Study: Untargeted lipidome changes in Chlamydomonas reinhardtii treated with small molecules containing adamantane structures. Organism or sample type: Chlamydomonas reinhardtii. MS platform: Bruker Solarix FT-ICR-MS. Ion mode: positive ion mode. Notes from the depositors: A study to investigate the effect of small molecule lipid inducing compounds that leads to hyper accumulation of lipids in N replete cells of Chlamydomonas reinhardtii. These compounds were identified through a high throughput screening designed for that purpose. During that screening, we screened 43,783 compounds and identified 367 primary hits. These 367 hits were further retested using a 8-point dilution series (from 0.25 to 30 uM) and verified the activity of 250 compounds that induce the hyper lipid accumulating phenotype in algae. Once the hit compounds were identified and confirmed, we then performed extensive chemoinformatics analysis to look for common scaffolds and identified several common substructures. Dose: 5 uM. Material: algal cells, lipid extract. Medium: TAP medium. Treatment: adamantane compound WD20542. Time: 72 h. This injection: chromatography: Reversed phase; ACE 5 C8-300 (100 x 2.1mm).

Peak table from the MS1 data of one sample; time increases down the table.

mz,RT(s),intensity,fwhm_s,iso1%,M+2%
1546.660,1661,2.1e6,7,-,-
852.694,1661,1.8e6,20,-,-
1640.084,1661,1.7e6,4,-,-
773.811,1661,1.7e6,10,104,-
1932.447,1662,5.1e6,41,-,-
260.888,1662,2.9e6,9,-,-
1552.284,1662,2.9e6,11,99,-
392.834,1662,1.8e6,15,-,-
195.674,1663,7.0e6,13,-,-
260.914,1663,5.0e6,6,34,-
260.894,1663,7.3e6,13,-,-
785.718,1663,3.9e6,7,-,-
1476.221,1663,2.5e6,13,56,-
800.552,1663,2.3e6,32,-,-
784.535,1664,4.6e6,13,-,-
195.929,1664,3.5e6,11,-,-
1501.228,1664,3.5e6,15,99,63
749.538,1664,2.4e6,24,-,-
787.595,1664,1.8e6,12,-,-
260.900,1665,5.3e6,11,-,-
260.888,1665,3.9e6,4,-,-
782.827,1665,3.6e6,10,-,-
195.677,1665,2.7e6,10,-,-
930.610,1665,4.2e6,18,53,-
734.424,1665,3.1e6,43,-,-
1647.030,1665,2.4e6,19,47,-
1475.218,1665,2.4e6,14,-,-
184.146,1666,3.0e6,7,-,-
748.533,1667,4.3e6,21,-,-
195.679,1667,3.1e6,6,-,-
871.523,1668,4.1e6,59,-,-
1924.145,1668,3.0e6,31,-,-
783.451,1668,2.2e6,7,-,-
736.364,1669,6.0e6,7,-,-
1646.022,1669,4.4e6,21,-,-
821.609,1669,3.0e6,10,-,-
381.329,1669,1.7e6,11,61,-
1945.029,1669,2.8e6,41,-,-
645.993,1669,2.7e6,4,-,-
646.459,1669,2.2e6,3,-,-
